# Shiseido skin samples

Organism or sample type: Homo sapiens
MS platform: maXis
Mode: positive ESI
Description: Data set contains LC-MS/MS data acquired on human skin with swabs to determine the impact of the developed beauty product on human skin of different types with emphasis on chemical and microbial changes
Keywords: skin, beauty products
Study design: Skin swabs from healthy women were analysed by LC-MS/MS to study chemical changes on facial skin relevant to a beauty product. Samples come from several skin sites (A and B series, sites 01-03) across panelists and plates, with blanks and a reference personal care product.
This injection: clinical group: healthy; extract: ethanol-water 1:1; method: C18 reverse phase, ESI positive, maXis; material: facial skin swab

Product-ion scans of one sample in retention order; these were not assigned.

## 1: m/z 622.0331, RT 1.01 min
[157.072,9]; [225.951,8]; [254.928,7]; [323.130,10]; [363.066,4]; [387.062,6]; [413.940,12]; [414.967,6];
[423.210,9]; [424.926,13]; [445.126,9]; [459.996,6]; [476.003,17]; [477.867,10]; [477.995,4]; [480.383,10];
[490.141,17]; [498.457,11]; [531.476,8]; [540.993,8]; [558.015,13]; [622.028,100]

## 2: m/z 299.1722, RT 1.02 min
[99.952,8]; [101.060,50]; [156.051,50]; [157.084,30]; [186.090,25]; [194.909,38]; [217.095,22]; [221.058,77];
[223.102,23]; [230.929,45]; [239.238,25]; [245.229,48]; [249.981,40]; [253.175,25]; [254.141,35]; [255.162,16];
[273.053,36]; [275.992,15]; [278.920,17]; [283.179,31]; [297.267,38]; [299.174,100]

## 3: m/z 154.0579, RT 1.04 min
[105.040,13]; [107.085,11]; [115.008,11]; [118.093,13]; [119.003,9]; [119.034,14]; [124.954,16]; [131.975,8];
[132.045,23]; [134.987,10]; [141.049,22]; [154.059,100]

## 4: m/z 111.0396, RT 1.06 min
[74.975,78]; [88.026,100]; [93.955,46]

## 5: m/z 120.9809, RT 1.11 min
[84.961,100]; [102.971,75]; [120.979,34]

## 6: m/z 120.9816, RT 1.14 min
[84.961,100]; [88.025,54]; [102.012,16]; [102.968,43]; [120.979,44]

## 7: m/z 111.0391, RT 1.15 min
[74.991,27]; [79.017,12]; [87.004,17]; [88.024,100]; [91.021,27]; [97.026,11]; [99.015,93]; [100.027,11]

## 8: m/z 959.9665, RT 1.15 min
[258.972,13]; [475.327,28]; [525.940,15]; [534.876,10]; [695.639,16]; [703.619,12]; [713.976,13]; [781.779,9];
[800.941,9]; [845.040,10]; [880.716,4]; [943.051,4]; [957.984,67]; [959.956,100]

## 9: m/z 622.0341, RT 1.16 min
[112.989,7]; [188.005,7]; [228.912,6]; [283.910,6]; [289.949,6]; [330.971,4]; [349.957,6]; [352.942,6];
[377.926,8]; [415.970,5]; [416.954,6]; [429.785,4]; [465.039,5]; [472.912,7]; [475.956,6]; [477.987,5];
[508.773,6]; [520.891,5]; [540.007,6]; [558.031,11]; [582.531,5]; [622.027,100]

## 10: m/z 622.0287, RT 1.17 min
[226.979,6]; [227.932,6]; [248.912,6]; [267.939,5]; [269.925,10]; [274.933,8]; [288.931,7]; [364.239,5];
[373.991,4]; [374.990,7]; [393.959,6]; [413.985,7]; [424.487,7]; [457.033,5]; [475.990,10]; [528.855,6];
[540.002,13]; [541.007,7]; [558.009,5]; [582.520,5]; [602.765,5]; [622.031,100]

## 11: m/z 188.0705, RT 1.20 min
[102.965,7]; [104.008,40]; [125.986,44]; [127.075,23]; [145.068,38]; [146.063,68]; [152.969,39]; [162.009,64];
[165.010,37]; [170.966,100]

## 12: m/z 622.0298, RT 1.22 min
[209.904,8]; [212.918,7]; [227.927,6]; [261.911,5]; [265.947,4]; [274.936,4]; [289.935,5]; [322.820,4];
[333.952,4]; [392.817,6]; [446.888,5]; [456.006,3]; [466.834,5]; [475.980,4]; [476.023,5]; [477.985,9];
[522.865,3]; [528.157,5]; [530.901,6]; [540.005,15]; [584.972,3]; [622.033,100]

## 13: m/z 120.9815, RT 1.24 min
[84.959,100]; [97.032,22]; [102.971,15]; [120.980,38]

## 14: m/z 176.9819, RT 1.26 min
[106.990,14]; [125.003,31]; [150.052,12]; [158.008,48]; [158.116,22]; [158.968,59]; [159.968,39]; [167.038,25];
[174.992,18]; [176.983,100]

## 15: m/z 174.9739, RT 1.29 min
[95.043,2]; [116.002,13]; [132.045,15]; [141.049,15]; [154.060,38]; [156.979,14]; [158.006,15]; [158.092,25];
[174.970,100]

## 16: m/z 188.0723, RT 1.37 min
[84.957,23]; [146.062,21]; [152.936,20]; [152.999,25]; [161.016,16]; [170.962,36]; [188.073,100]

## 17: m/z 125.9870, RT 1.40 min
[84.960,74]; [89.965,100]; [99.001,84]; [106.963,86]; [115.007,78]

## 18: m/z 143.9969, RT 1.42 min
[84.963,100]; [97.062,28]; [124.982,45]; [127.010,39]; [133.976,39]; [143.996,79]

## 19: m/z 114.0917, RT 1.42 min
[97.030,8]; [114.091,100]

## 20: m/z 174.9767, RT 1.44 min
[118.072,11]; [138.967,12]; [143.047,21]; [153.002,10]; [154.057,100]; [155.053,24]; [156.953,20]; [157.166,23];
[158.011,13]; [163.064,13]

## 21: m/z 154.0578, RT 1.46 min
[116.988,4]; [121.002,3]; [132.044,37]; [133.970,3]; [141.049,10]; [154.058,100]

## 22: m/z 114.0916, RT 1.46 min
[113.061,17]; [114.054,16]; [114.091,100]; [114.112,5]

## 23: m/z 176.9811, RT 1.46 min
[107.000,14]; [108.961,17]; [125.972,21]; [140.893,18]; [141.961,19]; [143.022,3]; [152.056,24]; [156.974,20];
[159.971,34]; [176.978,100]

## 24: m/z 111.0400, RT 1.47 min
[88.020,10]; [90.528,51]; [97.028,38]; [98.512,37]; [99.531,100]; [108.535,48]

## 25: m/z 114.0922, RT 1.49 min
[106.806,4]; [114.092,100]

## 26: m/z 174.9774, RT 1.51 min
[132.039,7]; [154.056,39]; [156.969,12]; [174.977,100]

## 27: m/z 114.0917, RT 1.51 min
[97.989,12]; [114.092,100]

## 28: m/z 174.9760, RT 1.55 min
[131.071,11]; [132.062,8]; [137.941,12]; [146.958,7]; [154.060,100]; [155.060,11]; [156.965,20]; [167.034,10]

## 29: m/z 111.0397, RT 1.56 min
[74.972,4]; [79.019,36]; [88.024,100]; [99.012,21]

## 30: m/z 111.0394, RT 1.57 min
[87.005,45]; [88.023,100]; [97.031,74]; [99.015,96]; [100.034,33]; [108.017,37]

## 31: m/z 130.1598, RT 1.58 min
[112.948,18]; [130.158,100]

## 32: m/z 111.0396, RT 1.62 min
[88.024,100]; [97.033,90]; [100.034,81]

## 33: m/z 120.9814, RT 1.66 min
[79.014,35]; [84.959,100]; [88.021,28]; [102.970,89]; [120.983,56]

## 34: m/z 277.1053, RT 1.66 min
[198.930,10]; [204.020,3]; [207.052,22]; [216.942,7]; [234.946,18]; [249.106,11]; [252.959,9]; [253.752,4];
[255.024,6]; [266.962,9]; [269.918,8]; [277.105,100]

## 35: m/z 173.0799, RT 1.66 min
[119.038,33]; [131.930,27]; [133.979,33]; [146.031,24]; [154.053,100]; [156.966,23]

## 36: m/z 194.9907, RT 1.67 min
[134.087,29]; [175.052,19]; [176.980,91]; [179.161,12]; [194.993,100]

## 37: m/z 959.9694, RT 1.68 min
[157.093,7]; [453.751,10]; [547.536,20]; [673.806,10]; [772.695,2]; [805.971,5]; [825.966,10]; [843.975,9];
[850.742,9]; [957.986,48]; [959.970,100]

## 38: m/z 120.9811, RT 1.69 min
[84.961,100]; [85.961,14]; [88.023,38]; [102.979,23]; [120.980,81]

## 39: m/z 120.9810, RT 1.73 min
[79.020,11]; [84.961,100]; [102.971,33]; [120.979,30]

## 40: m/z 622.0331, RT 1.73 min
[215.018,7]; [228.913,7]; [245.943,8]; [246.917,14]; [269.934,8]; [311.941,7]; [329.956,6]; [331.944,8];
[334.008,9]; [351.957,6]; [354.940,8]; [393.972,16]; [416.381,9]; [427.987,11]; [438.864,6]; [446.883,7];
[477.976,11]; [494.995,7]; [540.003,8]; [584.822,7]; [612.795,6]; [622.037,100]

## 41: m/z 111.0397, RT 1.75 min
[79.015,100]; [87.002,28]; [92.983,100]; [95.085,55]; [111.044,88]

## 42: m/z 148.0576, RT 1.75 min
[116.964,16]; [126.045,34]; [139.053,100]; [148.057,22]

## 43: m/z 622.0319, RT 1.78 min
[163.027,7]; [179.032,5]; [218.954,6]; [245.937,9]; [273.009,8]; [287.942,6]; [291.935,9]; [327.971,7];
[336.128,6]; [351.957,13]; [372.958,6]; [398.961,6]; [399.291,6]; [413.973,10]; [455.941,5]; [468.386,6];
[474.332,5]; [476.009,8]; [482.899,10]; [591.771,5]; [604.759,5]; [622.028,100]

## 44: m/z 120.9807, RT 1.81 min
[84.960,100]; [102.973,26]; [120.983,95]

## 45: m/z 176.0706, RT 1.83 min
[118.999,5]; [154.057,20]; [156.957,8]; [157.997,3]; [158.970,11]; [159.965,6]; [176.072,100]

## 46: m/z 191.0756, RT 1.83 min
[143.998,16]; [144.041,1]; [146.045,15]; [156.024,9]; [170.829,1]; [172.952,10]; [172.977,8]; [174.970,9];
[180.036,11]; [183.025,5]; [191.077,100]

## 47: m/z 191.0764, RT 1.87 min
[84.961,7]; [121.963,7]; [136.936,5]; [138.045,10]; [138.928,9]; [139.054,10]; [146.045,1]; [147.047,12];
[154.090,9]; [160.057,14]; [160.112,14]; [162.009,16]; [163.026,6]; [169.065,7]; [174.975,15]; [176.980,4];
[177.944,10]; [191.077,100]

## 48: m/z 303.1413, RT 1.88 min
[102.971,14]; [196.955,10]; [197.233,7]; [260.917,4]; [266.949,12]; [281.157,3]; [286.100,8]; [301.180,6];
[303.144,100]

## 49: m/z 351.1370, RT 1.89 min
[109.064,10]; [138.049,19]; [143.006,12]; [189.045,12]; [190.052,8]; [213.127,13]; [263.073,11]; [296.873,14];
[307.111,42]; [310.092,10]; [314.881,12]; [326.121,6]; [327.316,3]; [332.947,11]; [333.154,15]; [333.301,13];
[344.221,13]; [349.175,25]; [351.132,100]

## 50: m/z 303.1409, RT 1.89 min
[95.086,10]; [207.876,6]; [211.055,9]; [243.088,9]; [260.052,11]; [284.194,7]; [285.272,5]; [301.087,5];
[301.173,9]; [303.143,100]

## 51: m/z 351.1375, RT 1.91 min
[171.131,9]; [219.065,15]; [222.763,6]; [235.056,9]; [265.079,8]; [292.813,8]; [296.891,18]; [307.105,31];
[333.126,8]; [333.320,9]; [335.212,14]; [344.016,10]; [349.152,24]; [351.142,100]

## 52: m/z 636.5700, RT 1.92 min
[127.076,13]; [176.071,100]; [176.149,8]; [177.072,18]; [188.106,7]; [307.743,5]; [310.093,12]; [343.041,7];
[351.125,11]; [381.146,9]; [388.912,18]; [446.079,12]; [466.747,12]; [467.943,11]; [519.164,16]; [544.876,15];
[565.140,8]; [586.505,22]; [588.001,10]; [596.532,16]; [617.119,8]; [634.792,14]

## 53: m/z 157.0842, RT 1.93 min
[95.085,18]; [96.086,14]; [106.963,15]; [123.081,12]; [123.095,11]; [144.965,8]; [157.084,100]

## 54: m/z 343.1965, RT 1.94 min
[89.062,11]; [101.058,17]; [119.072,19]; [126.047,11]; [134.078,16]; [146.087,11]; [163.077,14]; [163.095,11];
[185.153,15]; [205.104,10]; [207.122,11]; [219.131,17]; [226.133,11]; [228.156,14]; [237.137,10]; [281.157,11];
[297.180,13]; [316.086,14]; [328.210,15]; [337.173,16]; [341.166,12]; [343.195,100]

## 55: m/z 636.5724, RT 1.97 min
[154.056,18]; [176.069,100]; [177.067,6]; [203.037,9]; [263.093,7]; [307.110,9]; [337.143,8]; [366.874,6];
[382.149,14]; [438.022,7]; [518.012,5]; [554.745,9]

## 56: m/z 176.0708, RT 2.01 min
[100.992,1]; [101.012,1]; [106.991,1]; [110.029,1]; [117.039,1]; [119.002,1]; [125.035,1]; [132.045,3];
[144.962,1]; [149.008,1]; [154.056,20]; [155.059,1]; [158.002,1]; [158.030,1]; [158.976,1]; [159.004,1];
[163.071,1]; [176.070,100]

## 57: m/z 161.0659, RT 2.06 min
[102.972,2]; [117.038,6]; [126.042,2]; [139.052,27]; [140.059,4]; [142.997,1]; [143.998,3]; [145.020,4];
[148.059,9]; [152.061,2]; [158.988,1]; [161.065,100]

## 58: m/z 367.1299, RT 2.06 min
[189.039,5]; [207.055,9]; [233.070,15]; [251.081,11]; [277.098,12]; [295.117,4]; [321.121,100]; [322.129,9];
[365.176,8]

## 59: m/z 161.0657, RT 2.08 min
[84.957,1]; [97.985,1]; [100.991,1]; [102.970,1]; [106.063,1]; [113.036,1]; [117.037,4]; [125.985,3];
[126.043,8]; [135.050,3]; [137.016,1]; [139.051,17]; [145.016,3]; [147.052,1]; [148.057,7]; [157.062,1];
[161.065,100]

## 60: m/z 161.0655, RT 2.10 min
[84.960,1]; [113.035,1]; [117.038,3]; [119.000,1]; [125.990,1]; [126.043,3]; [139.051,23]; [140.049,1];
[143.004,1]; [143.066,1]; [143.996,1]; [145.019,1]; [148.054,3]; [149.010,1]; [161.065,100]
